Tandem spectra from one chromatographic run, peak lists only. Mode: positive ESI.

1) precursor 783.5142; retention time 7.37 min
idx,Peak m/z,Int.
1,184.0759,100
2,185.0761,9
3,189.0153,3
4,208.0701,3
5,338.2565,3
6,541.2007,2
7,542.4559,5
8,542.5022,10
9,543.4908,5
10,598.5327,3
11,666.4196,5
12,666.4959,18
13,667.4238,7
14,667.4932,9
15,725.5273,11
16,725.5623,9
17,726.5453,7

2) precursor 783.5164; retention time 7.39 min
idx,Peak m/z,Int.
1,98.9809,5
2,125.0049,4
3,146.9845,5
4,184.0753,100
5,185.0707,7
6,208.0713,4
7,337.2442,4
8,412.1286,3
9,542.4879,19
10,543.4922,11
11,597.4801,3
12,666.4882,18
13,667.4760,6
14,683.5134,3
15,725.4701,5
16,725.5546,13
17,726.4946,3
18,726.5735,6

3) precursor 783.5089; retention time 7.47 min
idx,Peak m/z,Int.
1,125.0052,2
2,128.0142,2
3,146.9842,6
4,184.0181,4
5,184.0758,100
6,185.0802,9
7,186.0781,5
8,208.0601,4
9,338.2636,3
10,451.2264,2
11,542.4078,4
12,542.4894,14
13,543.4850,8
14,666.4596,12
15,666.5030,11
16,667.4888,5
17,725.5635,12
18,726.5682,5

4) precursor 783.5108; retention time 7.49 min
idx,Peak m/z,Int.
1,146.9853,4
2,159.1110,2
3,184.0756,100
4,227.1383,3
5,447.2366,3
6,462.2678,3
7,542.4824,14
8,543.4965,5
9,577.5270,3
10,599.4911,3
11,601.4778,3
12,666.4836,16
13,667.4729,5
14,725.4780,3
15,725.5237,8
16,725.5574,7
17,726.5443,8
18,727.5797,2

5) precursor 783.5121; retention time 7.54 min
idx,Peak m/z,Int.
1,146.9908,7
2,164.9933,4
3,184.0288,5
4,184.0745,100
5,185.0745,5
6,462.1927,3
7,531.3720,3
8,542.4931,14
9,543.4898,4
10,577.5132,4
11,601.5195,4
12,666.4713,19
13,667.4902,6
14,668.4895,4
15,702.1385,3
16,725.5504,7
17,726.5650,6
18,781.5625,3

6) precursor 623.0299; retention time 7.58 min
idx,Peak m/z,Int.
1,248.9778,7
2,289.9415,11
3,292.9257,7
4,311.9463,7
5,331.9538,13
6,351.9630,12
7,353.9533,8
8,393.9725,39
9,395.9637,7
10,413.9774,16
11,415.9751,16
12,455.9827,26
13,475.9877,21
14,477.9916,47
15,540.0079,100
16,541.0142,13
17,558.0170,41
18,623.0338,94

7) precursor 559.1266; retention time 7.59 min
idx,Peak m/z,Int.
1,184.0726,9
2,225.0657,6
3,226.0411,4
4,357.0776,5
5,420.1988,4
6,559.1315,100

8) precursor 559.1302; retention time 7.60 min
idx,Peak m/z,Int.
1,184.0753,5
2,224.0650,3
3,227.0375,3
4,250.1806,2
5,277.1979,2
6,283.2115,2
7,300.0379,2
8,301.1422,2
9,306.0305,2
10,559.1306,100

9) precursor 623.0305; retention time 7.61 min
idx,Peak m/z,Int.
1,287.9498,11
2,291.9345,7
3,329.9652,6
4,331.9523,14
5,351.9628,6
6,373.9662,8
7,393.9695,28
8,413.9734,13
9,415.9712,14
10,455.9860,16
11,457.9723,6
12,475.9933,22
13,477.9867,36
14,540.0028,100
15,540.9830,8
16,541.0198,11
17,558.0188,30
18,623.0276,77

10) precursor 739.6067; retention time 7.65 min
idx,Peak m/z,Int.
1,177.1147,5
2,184.0757,35
3,185.8829,5
4,266.2226,5
5,342.1907,5
6,381.2975,100
7,382.2917,32
8,694.0962,6

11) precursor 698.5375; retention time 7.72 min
idx,Peak m/z,Int.
1,125.0057,7
2,135.0093,5
3,184.0754,100
4,264.2763,7
5,373.1609,5
6,380.3337,4
7,390.3145,4
8,469.7477,4
9,526.5353,13
10,527.4871,4
11,544.4674,6
12,544.5480,44
13,545.5459,25
14,546.5423,6
15,624.4455,4
16,624.4977,15
17,625.5011,9
18,698.5473,19

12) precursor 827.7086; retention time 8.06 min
idx,Peak m/z,Int.
1,104.1074,5
2,120.9936,3
3,184.0729,100
4,185.0803,5
5,265.2129,3
6,305.9768,18
7,306.9936,4
8,524.2164,3
9,549.4977,4
10,571.4674,4
11,599.4937,3
12,601.4934,3
13,647.5026,4
14,648.4538,3
15,771.4897,4
16,827.7089,18

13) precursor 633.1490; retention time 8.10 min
idx,Peak m/z,Int.
1,148.0138,1
2,205.1209,1
3,224.0465,1
4,224.0736,1
5,226.0574,1
6,267.9844,1
7,286.0089,1
8,300.0544,1
9,301.0627,1
10,355.0747,3
11,357.0693,1
12,358.0229,2
13,359.0124,1
14,374.1120,1
15,633.1486,100

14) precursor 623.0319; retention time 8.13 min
idx,Peak m/z,Int.
1,269.9355,7
2,329.9579,8
3,331.9537,15
4,351.9615,12
5,353.9490,7
6,393.9737,24
7,413.9772,16
8,415.9742,22
9,455.9905,26
10,457.9839,12
11,475.9967,19
12,477.9890,37
13,478.9828,8
14,539.8939,8
15,540.0093,94
16,541.0137,16
17,558.0157,41
18,623.0336,100

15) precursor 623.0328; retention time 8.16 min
idx,Peak m/z,Int.
1,289.9460,11
2,290.9284,6
3,331.9595,12
4,351.9607,8
5,393.9682,23
6,395.9622,9
7,413.9749,13
8,414.9778,6
9,415.9670,14
10,455.9840,21
11,457.9848,9
12,475.9888,26
13,477.9867,28
14,478.9759,9
15,540.0047,100
16,541.0146,10
17,558.0170,20
18,623.0323,95

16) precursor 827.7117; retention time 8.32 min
idx,Peak m/z,Int.
1,99.0838,7
2,143.0081,6
3,184.0762,100
4,185.0688,10
5,226.9575,7
6,237.1883,5
7,239.2381,8
8,288.9156,5
9,305.9739,29
10,540.8248,5
11,545.4414,7
12,549.4764,12
13,550.4969,8
14,571.4813,11
15,577.5206,8
16,647.5075,9
17,648.4755,5
18,827.7000,37

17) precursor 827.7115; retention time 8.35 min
idx,Peak m/z,Int.
1,104.1153,4
2,110.1110,3
3,124.9989,8
4,128.0752,4
5,146.9882,14
6,184.0279,8
7,184.0741,100
8,186.0852,4
9,226.9524,6
10,305.9384,5
11,305.9824,9
12,352.9053,5
13,549.4914,11
14,551.4754,4
15,571.4578,5
16,582.6472,3
17,771.4922,5
18,827.7226,37

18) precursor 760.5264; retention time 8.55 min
idx,Peak m/z,Int.
1,95.0930,3
2,146.9790,3
3,148.0065,14
4,184.0756,100
5,185.0749,4
6,200.9589,5
7,226.9554,3
8,252.9578,3
9,284.7856,4
10,339.2983,3
11,364.1649,3
12,486.2245,6
13,486.2640,18
14,487.2692,8
15,488.2225,4
16,496.3383,3
17,635.5159,3
18,742.4604,3

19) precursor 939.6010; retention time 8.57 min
idx,Peak m/z,Int.
1,163.1178,2
2,184.0717,2
3,200.9422,2
4,226.9413,2
5,305.9868,5
6,306.9858,3
7,307.9833,2
8,338.9769,2
9,352.8771,2
10,415.3188,2
11,602.7267,2
12,630.9651,2
13,661.4164,4
14,828.7044,2
15,871.7249,2
16,937.5239,2
17,937.5790,2
18,939.5952,100

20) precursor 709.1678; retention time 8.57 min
idx,Peak m/z,Int.
1,184.0751,100
2,184.8903,6
3,185.0687,5
4,226.9531,6
5,296.8973,6
6,298.3135,5
7,314.8723,6
8,528.4606,5
9,529.4839,9
10,545.2224,5
11,558.5574,8
12,652.4700,6
13,707.1759,56

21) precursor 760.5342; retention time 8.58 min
idx,Peak m/z,Int.
1,148.0066,15
2,166.0110,2
3,183.9938,3
4,184.0233,4
5,184.0759,100
6,184.9893,2
7,185.0746,5
8,186.0910,2
9,226.9614,4
10,256.8065,2
11,263.0322,3
12,396.8106,2
13,486.2644,22
14,488.2639,3
15,504.2687,4
16,604.4550,2
17,635.5069,3
18,742.5023,2

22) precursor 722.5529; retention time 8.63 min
idx,Peak m/z,Int.
1,125.0082,2
2,184.0273,1
3,184.0757,31
4,184.8770,1
5,184.8966,1
6,185.0846,3
7,203.0582,2
8,208.0693,1
9,216.9042,1
10,464.2753,1
11,465.2563,3
12,502.5055,1
13,542.4571,2
14,542.4971,4
15,543.5004,2
16,666.4824,2
17,720.5673,2
18,722.5549,100

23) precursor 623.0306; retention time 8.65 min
idx,Peak m/z,Int.
1,289.9353,7
2,290.9291,6
3,291.9347,8
4,292.9214,6
5,331.9545,18
6,353.9579,6
7,393.9074,6
8,393.9703,20
9,413.9789,16
10,415.9758,13
11,416.9595,8
12,455.9876,15
13,475.9948,27
14,477.9848,41
15,540.0037,100
16,541.0071,13
17,558.0144,26
18,623.0267,70

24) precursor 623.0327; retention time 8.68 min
idx,Peak m/z,Int.
1,289.9415,7
2,311.9521,7
3,331.9545,16
4,349.9697,7
5,351.9498,8
6,373.9634,11
7,393.9718,22
8,413.9731,22
9,415.9751,10
10,455.9846,18
11,457.9812,9
12,475.9795,12
13,477.9904,39
14,539.9146,8
15,540.0081,100
16,541.0080,7
17,558.0173,24
18,623.0346,81

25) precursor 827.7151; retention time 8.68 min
idx,Peak m/z,Int.
1,137.1398,5
2,184.0758,59
3,216.9290,7
4,239.2385,11
5,264.2742,6
6,266.2574,6
7,284.2354,5
8,305.9548,6
9,523.3069,6
10,545.4573,13
11,549.4944,19
12,550.4420,6
13,550.4970,8
14,571.4668,10
15,572.4800,6
16,577.5223,7
17,599.4935,10
18,827.7145,100

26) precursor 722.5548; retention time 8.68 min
idx,Peak m/z,Int.
1,158.9675,5
2,184.0298,7
3,184.0748,100
4,185.0795,8
5,244.9486,7
6,264.2690,7
7,285.8097,5
8,464.2842,5
9,494.2971,5
10,542.4756,12
11,544.5472,5
12,626.5109,5
13,720.4893,7
14,722.5554,64

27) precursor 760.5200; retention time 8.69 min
idx,Peak m/z,Int.
1,105.0745,3
2,125.0033,4
3,132.9970,3
4,139.0368,3
5,140.0318,3
6,148.0074,19
7,184.0089,3
8,184.0756,100
9,185.0782,9
10,216.9214,6
11,284.8096,3
12,361.2377,4
13,417.0783,3
14,486.2102,6
15,486.2637,26
16,487.2462,3
17,487.2763,7
18,760.5239,3

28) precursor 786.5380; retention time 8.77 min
idx,Peak m/z,Int.
1,147.9916,11
2,148.0077,19
3,158.9603,4
4,169.0322,3
5,175.0372,4
6,184.0758,100
7,185.0837,12
8,337.0931,3
9,365.1449,3
10,486.2626,27
11,487.2723,8
12,488.2548,6
13,489.2771,4
14,504.2668,12
15,527.2738,5
16,661.5161,3
17,662.5434,4
18,783.1816,4

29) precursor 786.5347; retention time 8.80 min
idx,Peak m/z,Int.
1,125.0018,6
2,125.1067,4
3,148.0071,26
4,149.0079,6
5,152.1164,4
6,184.0763,100
7,185.0310,4
8,217.2012,4
9,486.2178,13
10,486.2565,27
11,487.2502,9
12,487.2748,13
13,504.2899,8
14,505.2785,5
15,526.2625,7
16,783.1443,4
17,783.1985,5
18,786.5424,7

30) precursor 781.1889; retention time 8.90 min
idx,Peak m/z,Int.
1,184.0763,1
2,223.0671,1
3,224.0710,1
4,225.0490,1
5,285.0143,2
6,299.0500,2
7,301.0639,1
8,355.0688,3
9,356.0663,2
10,357.0709,1
11,359.0285,2
12,360.0295,1
13,361.0226,2
14,362.0148,1
15,373.0786,1
16,430.0933,1
17,526.2567,1
18,781.1898,100

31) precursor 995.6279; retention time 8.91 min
idx,Peak m/z,Int.
1,193.0789,7
2,545.4638,7
3,549.4859,8
4,571.4695,13
5,577.5241,7
6,578.5224,9
7,599.4551,9
8,599.4890,7
9,827.5948,17
10,827.7146,100
11,828.4812,7
12,828.5908,8
13,828.7191,58
14,829.7335,26
15,853.6435,8
16,853.7265,18
17,854.7393,14
18,855.7401,10

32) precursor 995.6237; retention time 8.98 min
idx,Peak m/z,Int.
1,158.9688,5
2,191.0247,5
3,216.9258,6
4,226.9459,6
5,549.4934,10
6,571.4783,8
7,572.4608,5
8,577.4810,5
9,599.4951,12
10,827.5135,7
11,827.7074,100
12,828.7036,44
13,829.7129,17
14,853.7219,13
15,854.7108,6
16,854.7531,7
17,855.7523,5
18,877.7347,5

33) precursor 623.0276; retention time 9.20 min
idx,Peak m/z,Int.
1,124.0012,9
2,248.9756,8
3,289.9469,8
4,290.9206,8
5,331.9500,18
6,349.9612,10
7,351.9658,9
8,393.9710,35
9,413.9774,24
10,415.9683,15
11,455.9924,19
12,475.9938,14
13,477.9339,11
14,477.9883,30
15,540.0046,94
16,540.9884,8
17,558.0192,31
18,623.0306,100

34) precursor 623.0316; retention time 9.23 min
idx,Peak m/z,Int.
1,287.9463,16
2,289.9408,17
3,290.9362,15
4,291.9378,9
5,329.9487,13
6,331.9499,22
7,351.9513,14
8,353.9495,10
9,393.9780,36
10,413.9773,20
11,415.9630,14
12,455.9716,21
13,475.9927,36
14,477.9870,59
15,540.0071,91
16,540.9984,18
17,558.0172,50
18,623.0281,100

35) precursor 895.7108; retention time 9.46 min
idx,Peak m/z,Int.
1,125.1017,6
2,239.2112,5
3,545.4797,9
4,549.4542,7
5,549.5047,16
6,571.4866,10
7,572.4740,6
8,573.4931,6
9,577.5104,7
10,599.5065,5
11,827.4607,12
12,827.5048,9
13,827.5538,8
14,827.7119,100
15,828.7163,53
16,829.6768,16
17,829.7153,19
18,830.7275,8

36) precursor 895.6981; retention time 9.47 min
idx,Peak m/z,Int.
1,239.2440,9
2,305.2890,6
3,545.4614,7
4,549.4915,14
5,551.4992,8
6,552.5136,8
7,571.4897,10
8,573.5034,7
9,578.5061,6
10,599.3998,6
11,599.4760,9
12,600.5230,7
13,827.5732,19
14,827.7121,100
15,828.7105,55
16,829.5434,6
17,829.7112,22
18,830.7280,8

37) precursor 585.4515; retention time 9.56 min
idx,Peak m/z,Int.
1,133.1003,62
2,135.1133,62
3,273.1296,59
4,320.9524,57
5,333.1255,65
6,528.3857,61
7,529.3907,100

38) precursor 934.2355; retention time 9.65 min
idx,Peak m/z,Int.
1,363.0313,3
2,801.6770,4
3,853.6957,3
4,879.7554,4
5,929.2029,5
6,929.8098,3
7,929.8934,3
8,930.2265,51
9,930.9669,5
10,931.0414,3
11,931.2322,100
12,931.9500,3
13,932.0336,4
14,932.1061,13
15,932.2148,53
16,932.5547,3

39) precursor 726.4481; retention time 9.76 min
idx,Peak m/z,Int.
1,685.4334,100
2,686.4357,47
3,687.4398,14

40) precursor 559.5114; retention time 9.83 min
idx,Peak m/z,Int.
1,216.8896,4
2,559.5110,100

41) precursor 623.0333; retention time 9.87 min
idx,Peak m/z,Int.
1,226.9481,20
2,267.9368,27
3,311.9550,20
4,331.9377,26
5,353.9279,26
6,354.9550,22
7,358.2758,22
8,371.9493,23
9,413.9735,26
10,455.9780,35
11,475.9984,31
12,477.9788,57
13,539.8844,21
14,539.9554,32
15,540.0163,99
16,541.0068,22
17,558.0159,25
18,623.0342,100

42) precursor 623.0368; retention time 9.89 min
idx,Peak m/z,Int.
1,103.0099,13
2,147.1093,13
3,291.9461,16
4,331.9645,13
5,351.9738,19
6,369.9649,14
7,393.9667,22
8,413.9880,14
9,415.8980,19
10,415.9597,15
11,455.9908,14
12,475.9369,19
13,476.0042,24
14,477.9870,39
15,540.0123,100
16,557.9435,13
17,558.0230,42
18,623.0350,82

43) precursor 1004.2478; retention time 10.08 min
idx,Peak m/z,Int.
1,175.0355,5
2,239.0946,6
3,269.9881,5
4,285.0078,6
5,297.0812,5
6,300.0589,6
7,355.0750,8
8,356.0588,12
9,357.0667,6
10,359.0030,5
11,371.1015,10
12,373.0648,5
13,429.0677,8
14,430.0779,5
15,446.1080,6
16,879.7535,7
17,880.6636,5
18,1004.2371,100

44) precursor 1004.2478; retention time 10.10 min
idx,Peak m/z,Int.
1,158.9514,7
2,223.0703,10
3,226.9528,16
4,285.0073,6
5,287.0018,6
6,297.0849,7
7,299.0633,7
8,300.0551,10
9,303.0095,7
10,355.0793,15
11,356.0424,8
12,357.0652,7
13,360.0359,10
14,361.0091,7
15,376.0713,7
16,447.1305,6
17,854.7397,9
18,1004.2479,100

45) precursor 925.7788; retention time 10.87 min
idx,Peak m/z,Int.
1,158.9746,7
2,176.0684,6
3,219.0111,6
4,319.2278,9
5,321.2244,12
6,321.2556,11
7,322.2354,7
8,337.2148,8
9,613.4739,6
10,639.4783,7
11,641.5255,8
12,643.5239,17
13,686.6039,8
14,853.7310,17
15,854.7305,16
16,855.7235,8
17,865.8530,6
18,925.7864,100

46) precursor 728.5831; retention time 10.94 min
idx,Peak m/z,Int.
1,293.2257,5
2,660.3934,7
3,660.4806,12
4,660.5900,100
5,661.5928,41
6,662.5986,6
7,683.5422,7
8,685.3661,6
9,685.4383,33
10,686.4399,16
11,687.4421,8

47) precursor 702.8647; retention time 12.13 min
idx,Peak m/z,Int.
1,107.9707,3
2,158.9669,33
3,200.9474,7
4,226.9542,100
5,227.9634,2
6,294.9392,15
7,296.9264,2
8,316.9300,2
9,362.9270,6
10,363.0870,3
11,430.9099,2

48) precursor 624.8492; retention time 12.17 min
idx,Peak m/z,Int.
1,158.9642,34
2,200.9559,21
3,216.9211,31
4,218.8907,7
5,218.9249,16
6,226.9529,55
7,269.9347,7
8,331.9603,6
9,393.9601,7
10,413.9926,6
11,415.9692,11
12,455.9751,8
13,477.9705,9
14,539.9941,14
15,558.0123,15
16,621.9299,18
17,622.0188,100
18,623.0240,24

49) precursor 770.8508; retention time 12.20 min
idx,Peak m/z,Int.
1,158.9666,20
2,226.9515,100
3,227.9566,3
4,294.9377,7
5,362.9236,18
6,430.9113,10
7,498.8990,2

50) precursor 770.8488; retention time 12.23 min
idx,Peak m/z,Int.
1,158.9663,17
2,226.9508,100
3,227.9570,3
4,294.9393,8
5,362.9247,16
6,430.9113,10

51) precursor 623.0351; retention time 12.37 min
idx,Peak m/z,Int.
1,274.9346,7
2,287.9499,7
3,289.9458,11
4,329.9570,7
5,331.9606,9
6,351.9553,7
7,393.9734,24
8,395.9492,6
9,413.9810,15
10,415.9773,18
11,455.9893,19
12,457.9848,6
13,475.9945,27
14,477.9872,38
15,540.0062,100
16,541.0095,14
17,558.0245,35
18,623.0353,98

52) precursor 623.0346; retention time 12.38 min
idx,Peak m/z,Int.
1,125.9965,7
2,290.9316,9
3,331.9565,18
4,333.9498,11
5,351.9512,12
6,353.9560,9
7,391.9756,8
8,393.9694,27
9,394.9725,7
10,413.9736,17
11,415.9732,24
12,455.9908,23
13,475.9973,25
14,477.9892,39
15,540.0073,100
16,541.0115,18
17,558.0207,49
18,623.0292,89

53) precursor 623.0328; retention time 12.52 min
idx,Peak m/z,Int.
1,269.9420,5
2,287.9504,6
3,289.9460,7
4,329.9615,5
5,331.9525,11
6,351.9607,10
7,393.9720,19
8,395.9709,6
9,413.9788,19
10,415.9735,12
11,455.9899,20
12,457.9884,8
13,475.9949,23
14,477.9880,37
15,540.0073,100
16,541.0154,10
17,558.0153,30
18,623.0317,78

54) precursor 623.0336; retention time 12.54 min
idx,Peak m/z,Int.
1,287.9527,5
2,289.9468,9
3,331.9531,15
4,351.9572,12
5,353.9560,6
6,393.9685,22
7,413.9787,14
8,415.9743,15
9,455.9882,25
10,457.9778,5
11,475.9926,22
12,477.9917,42
13,478.9827,5
14,540.0049,100
15,541.0049,11
16,558.0179,36
17,559.0081,5
18,623.0309,87

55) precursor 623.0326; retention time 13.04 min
idx,Peak m/z,Int.
1,289.9420,8
2,291.9365,6
3,331.9513,16
4,333.9480,6
5,351.9614,9
6,393.9715,28
7,395.9681,6
8,413.9785,18
9,415.9751,18
10,455.9866,22
11,457.9786,6
12,475.9905,30
13,477.9895,46
14,540.0035,100
15,541.0097,15
16,558.0165,37
17,559.0176,6
18,623.0320,88

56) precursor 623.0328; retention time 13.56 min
idx,Peak m/z,Int.
1,269.9358,5
2,289.9405,8
3,290.9261,6
4,331.9536,12
5,351.9595,9
6,352.9473,5
7,393.9693,24
8,395.9677,6
9,413.9769,18
10,415.9698,14
11,455.9835,21
12,457.9858,6
13,475.9922,21
14,477.9900,35
15,540.0051,100
16,541.0109,11
17,558.0167,33
18,623.0314,80

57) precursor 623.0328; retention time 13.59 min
idx,Peak m/z,Int.
1,287.9471,6
2,289.9447,10
3,291.9373,6
4,331.9540,13
5,333.9482,6
6,351.9606,9
7,393.9728,23
8,395.9699,6
9,413.9733,15
10,415.9696,13
11,455.9859,21
12,457.9845,8
13,475.9945,23
14,477.9892,37
15,540.0073,100
16,541.0086,14
17,558.0183,32
18,623.0339,82

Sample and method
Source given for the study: animalia
Instrument: maXis
Preparation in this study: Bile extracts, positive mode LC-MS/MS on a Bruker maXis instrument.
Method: positive mode LC-MS/MS, maXis
Material: bile
Study: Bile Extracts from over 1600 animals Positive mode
